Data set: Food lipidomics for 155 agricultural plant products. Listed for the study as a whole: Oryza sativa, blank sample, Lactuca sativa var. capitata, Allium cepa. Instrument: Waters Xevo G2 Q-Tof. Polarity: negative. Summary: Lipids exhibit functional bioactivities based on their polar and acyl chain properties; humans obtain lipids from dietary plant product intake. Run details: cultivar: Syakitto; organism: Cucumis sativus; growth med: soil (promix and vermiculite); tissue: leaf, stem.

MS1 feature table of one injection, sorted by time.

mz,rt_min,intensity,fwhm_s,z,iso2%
882.6499,5.54,4.4e2,5,-,-
692.4398,5.54,1.9e2,8,-,-
1001.5822,5.54,5.3e2,3,-,-
1012.5778,5.55,5.0e2,8,-,-
935.5279,5.55,3.2e2,4,-,-
1045.5762,5.57,3.1e2,6,-,-
931.5103,5.57,3.0e2,6,-,-
1081.4421,5.57,2.7e2,7,-,-
967.5491,5.57,2.4e2,6,-,-
1008.5505,5.59,4.9e2,4,-,-
1011.5650,5.59,4.1e2,11,-,-
1002.5683,5.59,3.4e2,6,-,-
1057.5687,5.59,3.3e2,4,-,-
1016.5663,5.59,2.8e2,5,-,-
1021.5890,5.59,2.6e2,4,-,-
134.8952,5.59,2.6e2,13,-,-
1061.5802,5.59,2.5e2,5,-,-
1003.5641,5.60,6.2e2,8,1,-
197.8094,5.60,5.0e2,10,-,-
531.4474,5.60,4.6e2,5,-,-
199.8062,5.60,3.8e2,7,-,-
1028.5793,5.60,3.6e2,6,-,-
1026.5593,5.60,3.4e2,6,1,-
993.5664,5.60,2.7e2,8,-,-
939.3775,5.60,2.0e2,5,-,-
109.0417,5.62,7.4e2,7,-,-
1007.5327,5.62,6.8e2,5,-,-
195.8133,5.62,5.4e2,7,-,-
990.4956,5.62,4.5e2,7,-,-
136.0545,5.62,4.0e2,7,-,-
981.5541,5.62,3.8e2,7,-,-
962.5500,5.62,3.6e2,4,-,-
982.5201,5.62,3.6e2,5,-,-
965.5331,5.62,2.4e2,6,-,-
701.6047,5.63,7.0e2,4,-,-
693.4500,5.65,7.8e2,18,-,-
828.6072,5.65,4.7e2,5,-,-
898.6392,5.65,7.7e2,6,1,-
299.1994,5.67,4.0e2,12,-,-
800.5483,5.67,3.9e2,10,-,-
896.6781,5.67,2.6e2,10,-,-
769.6419,5.71,7.7e2,6,-,-
754.6251,5.71,5.6e2,8,-,-
691.4407,5.71,4.6e2,18,-,-
816.5301,5.71,2.4e2,10,-,-
797.6165,5.77,7.9e2,4,-,-
969.6941,5.79,6.0e2,4,-,-
148.0523,5.79,2.3e2,21,-,-
869.6361,5.81,6.6e2,6,-,-
924.5713,5.81,2.7e2,5,-,-
107.0259,5.81,2.6e2,7,-,-
955.7338,5.82,2.4e2,8,-,-
299.2035,5.83,5.9e2,6,-,-
670.4564,5.84,3.9e2,27,-,-
982.7318,5.84,2.7e2,6,-,-
802.5575,5.84,2.2e2,3,-,-
695.4782,5.85,4.7e2,8,-,-
134.0337,5.85,4.6e2,4,-,-
159.9790,5.85,3.4e2,8,-,-
872.6286,5.85,3.3e2,6,-,-
1080.7276,5.86,6.8e2,5,-,-
693.4441,5.86,6.4e2,4,-,-
801.6256,5.86,3.6e2,4,-,-
137.0100,5.86,3.1e2,4,-,-
847.6237,5.88,5.8e2,5,1,51
715.6326,5.88,5.0e2,4,-,-
813.6549,5.88,3.3e2,6,-,-
485.2935,5.88,2.4e2,7,-,-
771.6501,5.88,2.3e2,8,-,-
671.4724,5.89,6.6e2,6,-,-
134.8959,5.89,2.8e2,5,-,-
467.4427,5.89,2.2e2,5,-,-
575.5088,5.90,5.5e2,5,-,-
801.6397,5.90,2.7e2,7,-,-
106.0401,5.90,2.3e2,4,-,-
320.7128,5.90,1.9e2,7,-,-
797.6277,5.91,3.7e2,4,-,-
708.6160,5.91,3.4e2,5,-,-
195.8128,5.92,2.7e2,9,-,-
694.4474,5.92,2.4e2,7,-,-
950.6772,5.92,2.3e2,8,-,-
725.6055,5.92,2.1e2,4,-,-
891.6797,5.93,3.9e2,7,-,-
952.5137,5.93,2.9e2,7,-,-
750.6300,5.94,7.4e2,6,-,-
749.6530,5.94,5.3e2,5,-,-
874.4923,5.94,2.8e2,6,-,-
800.5442,5.94,2.6e2,5,-,-
779.6510,5.96,7.2e2,7,-,-
748.6446,5.96,6.3e2,5,-,-
873.6477,5.96,6.0e2,6,1,-
778.6641,5.96,5.9e2,6,-,-
939.5281,5.96,5.9e2,6,-,-
762.5960,5.96,4.9e2,7,-,-
1029.7517,5.96,3.5e2,6,-,-
770.6477,5.96,3.2e2,6,-,-
119.0259,5.96,2.0e2,4,-,-
792.5995,5.97,6.6e2,5,-,-
912.6834,5.97,6.1e2,6,1,-
909.6722,5.97,4.2e2,3,-,-
754.6603,5.97,3.4e2,6,-,-
743.6409,5.97,2.8e2,8,-,-
322.7165,5.97,2.7e2,22,-,-
951.6860,5.97,2.5e2,6,-,-
783.6503,5.97,2.4e2,5,-,-
724.6514,5.97,2.2e2,4,-,-
794.6251,5.98,2.7e2,5,-,-
901.6662,5.98,2.7e2,5,-,-
1028.7454,6.00,6.8e2,7,-,-
692.4348,6.00,2.9e2,8,-,-
951.5438,6.00,2.2e2,3,-,-
873.6341,6.00,4.4e2,5,-,-
940.5615,6.00,2.4e2,6,-,-
142.8798,6.00,3.2e2,7,-,-
101.9348,6.00,2.6e2,8,-,-
130.0413,6.00,2.5e2,2,-,-
936.5967,6.00,2.2e2,1,-,-
888.6613,6.01,4.7e2,3,-,-
913.6771,6.01,4.4e2,5,-,-
485.2867,6.01,2.8e2,3,-,-
840.5813,6.01,4.6e2,4,-,-
195.8085,6.01,3.6e2,4,-,-
885.7044,6.02,6.3e2,2,-,-
197.8070,6.02,4.0e2,9,-,-
672.4729,6.02,3.2e2,7,-,-
199.8069,6.02,2.2e2,4,-,-
938.5471,6.02,7.5e2,11,-,-
109.0375,6.02,7.2e2,6,-,-
691.4339,6.02,5.1e2,3,-,-
1044.7054,6.02,4.6e2,3,1,-
701.6038,6.02,4.5e2,1,-,-
515.5051,6.02,1.9e2,3,-,-
922.6921,6.03,4.5e2,3,1,-
954.7261,6.03,3.5e2,4,-,-
121.0419,6.03,2.2e2,2,-,-
955.7310,6.04,4.5e2,2,-,-
320.7122,6.04,2.4e2,3,-,-
182.8369,6.04,1.9e2,4,-,-
924.5997,6.05,4.8e2,4,-,-
299.2033,6.05,4.4e2,6,-,-
948.7304,6.05,4.4e2,3,-,-
911.6222,6.05,3.8e2,7,-,-
159.9767,6.05,3.4e2,3,-,-
983.7324,6.05,3.2e2,6,-,-
694.4422,6.05,2.3e2,5,-,-
848.6269,6.06,6.1e2,3,1,-
926.5585,6.06,4.1e2,5,-,-
884.6131,6.06,3.9e2,4,-,-
1081.7647,6.06,3.6e2,4,-,-
180.8431,6.07,5.4e2,3,-,-
913.6527,6.07,3.6e2,3,-,-
693.4531,6.07,7.1e2,6,-,-
927.5692,6.07,5.3e2,4,-,-
691.4426,6.07,5.3e2,7,-,-
875.6384,6.07,4.5e2,2,-,-
889.6164,6.08,2.1e2,4,-,-
671.4694,6.11,6.6e2,15,-,-
197.8059,6.11,4.6e2,3,-,-
692.4454,6.11,2.2e2,5,-,-
957.7091,6.12,5.6e2,3,-,-
732.4498,6.12,2.1e2,3,-,-
322.7117,6.12,2.0e2,3,-,-
732.6336,6.13,7.1e2,5,-,-
599.5276,6.13,5.2e2,5,-,-
122.0350,6.13,3.0e2,4,-,-
820.6262,6.13,2.5e2,5,-,-
1053.7573,6.13,1.9e2,12,-,-
666.6477,6.14,4.5e2,4,-,-
666.6357,6.15,5.3e2,3,-,-
696.6482,6.15,2.6e2,6,-,-
871.6648,6.16,3.8e2,4,-,-
872.6822,6.16,3.6e2,5,-,-
743.6447,6.16,3.3e2,3,-,-
825.6301,6.18,4.5e2,4,-,-
741.6333,6.18,4.5e2,3,-,-
1009.7444,6.18,2.5e2,2,-,-
1441.9041,6.18,7.9e2,3,-,-
850.6381,6.18,5.3e2,4,1,-
195.8104,6.18,5.2e2,7,-,-
693.4480,6.18,5.1e2,4,-,-
912.7193,6.18,4.0e2,7,-,-
121.0372,6.18,3.0e2,7,-,-
697.4769,6.18,2.4e2,7,-,-
954.5372,6.18,2.2e2,6,-,-
792.6789,6.19,5.7e2,5,-,-
840.5672,6.19,4.0e2,4,-,-
768.6787,6.19,2.2e2,6,-,-
798.6664,6.20,3.8e2,5,-,-
763.6274,6.20,3.8e2,7,-,-
766.6257,6.20,3.2e2,5,-,-
884.6596,6.20,2.6e2,7,-,-
796.6713,6.21,3.2e2,7,-,-
320.7164,6.21,2.5e2,5,-,-
877.6642,6.21,2.4e2,6,-,-
691.4367,6.22,5.4e2,5,-,-
838.6269,6.22,4.4e2,5,1,-
134.0322,6.22,3.6e2,4,-,-
807.6196,6.24,7.2e2,5,-,-
761.5951,6.24,5.3e2,4,-,-
197.8054,6.24,5.0e2,4,-,-
587.5024,6.24,4.2e2,4,-,-
741.6511,6.24,3.7e2,5,-,-
134.8924,6.25,4.3e2,1,-,-
872.6381,6.25,2.9e2,1,-,-
1562.3082,6.25,2.0e2,6,-,-
876.6527,6.26,5.8e2,7,-,-
142.8819,6.26,3.3e2,7,-,-
1029.7710,6.26,6.5e2,4,1,-
960.7411,6.26,5.7e2,2,1,51
763.6091,6.26,2.6e2,2,-,-
944.7419,6.27,6.0e2,4,1,-
670.4529,6.27,4.6e2,6,-,-
903.6781,6.27,3.7e2,2,-,-
934.7053,6.27,2.9e2,4,-,-
951.6315,6.27,2.7e2,2,-,-
672.4665,6.27,4.2e2,5,-,-
950.6104,6.27,3.0e2,2,-,-
136.0502,6.27,2.9e2,2,-,-
887.6804,6.27,2.7e2,2,-,-
855.6496,6.27,2.6e2,3,-,-
144.8817,6.28,5.6e2,8,-,-
934.7168,6.28,4.3e2,3,1,-
692.4427,6.28,3.5e2,5,-,-
914.6877,6.28,3.1e2,3,-,-
842.6664,6.29,5.5e2,3,-,-
915.6711,6.29,3.5e2,2,-,-
953.5721,6.29,3.1e2,2,-,-
887.6942,6.29,3.0e2,3,-,-
535.5130,6.29,2.9e2,2,-,-
485.2724,6.29,2.3e2,2,-,-
693.4516,6.29,6.9e2,2,-,-
875.6528,6.29,4.1e2,2,-,-
123.0549,6.29,2.6e2,7,-,-
820.6218,6.30,4.2e2,2,-,-
903.6555,6.30,2.7e2,2,-,-
899.5384,6.30,2.2e2,2,-,-
159.9775,6.30,2.0e2,1,-,-
904.6695,6.31,3.3e2,2,-,-
952.5742,6.31,3.6e2,3,-,-
820.5983,6.32,3.6e2,2,-,-
195.8126,6.32,5.3e2,4,-,-
1443.9436,6.32,6.5e2,1,-,-
871.5676,6.33,6.6e2,3,-,-
938.5341,6.33,5.4e2,3,-,-
875.6636,6.33,2.0e2,2,-,-
902.6739,6.33,4.2e2,3,-,-
821.6047,6.33,3.0e2,2,-,-
199.8045,6.33,2.8e2,3,-,-
1440.9234,6.34,5.4e2,4,-,-
670.4621,6.34,4.1e2,3,-,-
299.2028,6.34,2.2e2,2,-,-
695.4670,6.36,7.3e2,4,-,-
168.9860,6.36,2.2e2,2,-,-
1057.7620,6.36,6.3e2,3,1,-
697.4834,6.36,2.5e2,3,-,-
322.7096,6.36,2.1e2,3,-,-
148.0517,6.36,2.1e2,3,-,-
573.4916,6.37,3.9e2,5,-,-
842.6535,6.37,2.5e2,1,-,-
671.4694,6.37,7.8e2,7,1,-
808.6358,6.37,4.6e2,3,-,-
743.6557,6.37,4.5e2,5,-,-
199.8096,6.37,4.3e2,2,-,-
144.8832,6.37,3.0e2,1,-,-
872.6588,6.37,2.4e2,1,-,-
747.6496,6.38,7.8e2,3,-,-
197.8095,6.38,6.6e2,3,-,-
199.8005,6.38,5.3e2,2,-,-
826.6201,6.38,3.6e2,2,-,-
765.6157,6.38,2.5e2,6,-,-
574.4944,6.38,2.2e2,4,-,-
180.8419,6.39,5.1e2,3,-,-
1464.9167,6.39,2.8e2,2,-,-
748.6450,6.39,7.0e2,4,-,-
756.4437,6.39,3.4e2,2,-,-
711.6738,6.39,3.2e2,2,-,-
1055.7862,6.40,4.3e2,1,-,-
148.0529,6.40,2.1e2,2,-,-
827.6490,6.40,2.2e2,2,-,-
195.8125,6.41,4.4e2,2,-,-
1056.7838,6.41,3.1e2,2,-,-
101.9343,6.41,2.7e2,1,-,-
320.7226,6.41,2.4e2,2,-,-
914.6974,6.41,2.3e2,4,-,-
937.5214,6.41,4.1e2,3,-,-
764.6137,6.41,3.9e2,5,-,-
800.5512,6.42,3.8e2,1,-,-
1464.8941,6.42,3.6e2,1,-,-
696.4800,6.42,3.1e2,3,-,-
734.4569,6.42,2.1e2,3,-,-
853.6450,6.42,7.8e2,4,-,-
1444.9307,6.42,3.5e2,5,-,-
144.8796,6.42,3.0e2,3,-,-
148.0496,6.42,2.8e2,2,-,-
954.5328,6.42,2.8e2,3,-,-
841.6734,6.42,2.7e2,1,-,-
937.5403,6.43,6.0e2,6,-,-
747.6573,6.43,3.4e2,2,-,-
756.4615,6.43,2.4e2,3,-,-
927.7273,6.43,2.3e2,4,-,-
916.6941,6.43,2.1e2,3,-,-
1068.7613,6.43,2.0e2,2,-,-
1463.9024,6.43,3.5e2,2,-,-
136.0498,6.43,2.6e2,2,-,-
180.8406,6.43,7.8e2,7,-,-
883.6576,6.43,7.2e2,6,-,-
938.5431,6.43,5.9e2,1,-,-
826.6506,6.43,3.0e2,3,-,-
1440.9002,6.43,2.7e2,1,-,-
694.4625,6.44,4.3e2,2,-,-
121.0400,6.44,2.8e2,3,-,-
776.6967,6.44,2.3e2,2,-,-
732.4443,6.44,2.2e2,2,-,-
926.7344,6.44,2.0e2,2,-,-
787.6593,6.45,4.0e2,4,-,-
828.6349,6.45,3.5e2,2,-,-
1439.9148,6.45,3.5e2,6,-,-
778.6754,6.45,1.9e2,2,-,-
770.6758,6.45,6.2e2,2,-,-
868.6133,6.45,5.6e2,5,-,-
840.5646,6.45,5.1e2,2,-,-
820.6417,6.45,3.9e2,3,-,-
137.0079,6.45,3.5e2,1,-,-
806.7081,6.45,2.3e2,3,-,-
740.6632,6.46,4.0e2,2,-,-
808.6905,6.46,2.6e2,2,-,-
692.4351,6.46,5.4e2,2,-,-
1464.9201,6.46,2.7e2,4,-,-
790.6376,6.46,2.2e2,2,-,-
1007.7709,6.47,3.6e2,5,-,-
828.6547,6.47,2.5e2,2,-,-
299.2051,6.47,5.2e2,3,-,-
670.4608,6.47,4.9e2,3,-,-
938.5479,6.47,3.9e2,3,-,-
1440.9042,6.48,4.6e2,3,-,-
219.8436,6.48,3.9e2,2,-,-
840.5790,6.48,3.1e2,2,-,-
1439.8885,6.48,3.0e2,3,-,-
134.0361,6.48,2.4e2,4,-,-
1068.7335,6.49,2.0e2,3,-,-
852.6474,6.49,5.5e2,2,-,-
477.4705,6.50,3.2e2,3,-,-
820.6487,6.50,3.0e2,1,-,-
841.5864,6.50,2.8e2,3,-,-
130.0405,6.50,2.6e2,5,-,-
697.4784,6.50,3.0e2,3,-,-
826.6430,6.51,2.2e2,3,-,-
695.4709,6.51,4.8e2,4,-,-
985.7452,6.51,3.1e2,3,-,-
699.4860,6.51,2.7e2,1,-,-
732.4546,6.51,2.0e2,2,-,-
670.4545,6.52,6.0e2,3,-,-
694.4579,6.52,4.4e2,6,-,-
886.6878,6.52,4.3e2,2,-,-
870.6338,6.52,3.5e2,3,-,-
195.8109,6.52,5.8e2,6,-,-
856.6861,6.52,3.4e2,2,-,-
754.4339,6.52,3.4e2,2,-,-
101.9328,6.52,3.0e2,3,-,-
965.6375,6.52,2.6e2,2,-,-
121.0392,6.52,2.4e2,4,-,-
136.0506,6.52,2.3e2,2,-,-
756.4368,6.52,2.1e2,2,-,-
953.5162,6.52,2.0e2,4,-,-
299.2034,6.53,5.9e2,2,-,-
322.7119,6.53,4.3e2,4,-,-
673.4844,6.53,3.5e2,1,-,-
696.4692,6.53,2.8e2,2,-,-
549.5254,6.53,2.0e2,2,-,-
840.5835,6.54,4.2e2,3,-,-
199.8080,6.54,3.6e2,9,-,-
144.8808,6.54,3.2e2,3,-,-
110.0419,6.54,2.9e2,2,-,-
940.6920,6.54,2.6e2,4,-,-
937.5268,6.54,4.1e2,4,-,-
142.8841,6.54,2.7e2,6,-,-
1417.9192,6.55,5.1e2,4,-,-
1439.8897,6.55,4.7e2,2,-,-
918.6825,6.55,3.4e2,2,-,-
320.7123,6.55,2.3e2,3,-,-
875.6515,6.55,2.7e2,2,-,-
929.6495,6.55,2.4e2,3,-,-
764.6111,6.55,4.7e2,4,-,-
869.6220,6.55,3.2e2,2,-,-
800.5459,6.56,3.1e2,1,-,-
159.9733,6.56,2.9e2,3,-,-
917.6720,6.56,2.8e2,2,-,-
614.5346,6.56,2.1e2,3,-,-
199.8037,6.56,3.8e2,6,-,-
940.5430,6.56,2.2e2,3,-,-
765.6205,6.57,4.1e2,3,-,-
952.6287,6.57,4.0e2,3,-,-
868.6229,6.57,3.4e2,1,-,-
938.5353,6.57,5.3e2,3,-,-
1445.9263,6.57,3.8e2,2,-,-
101.9397,6.57,2.1e2,2,-,-
845.7052,6.58,4.2e2,4,-,-
939.6439,6.58,2.1e2,5,-,-
670.4459,6.58,4.8e2,2,-,-
106.0400,6.58,3.9e2,2,-,-
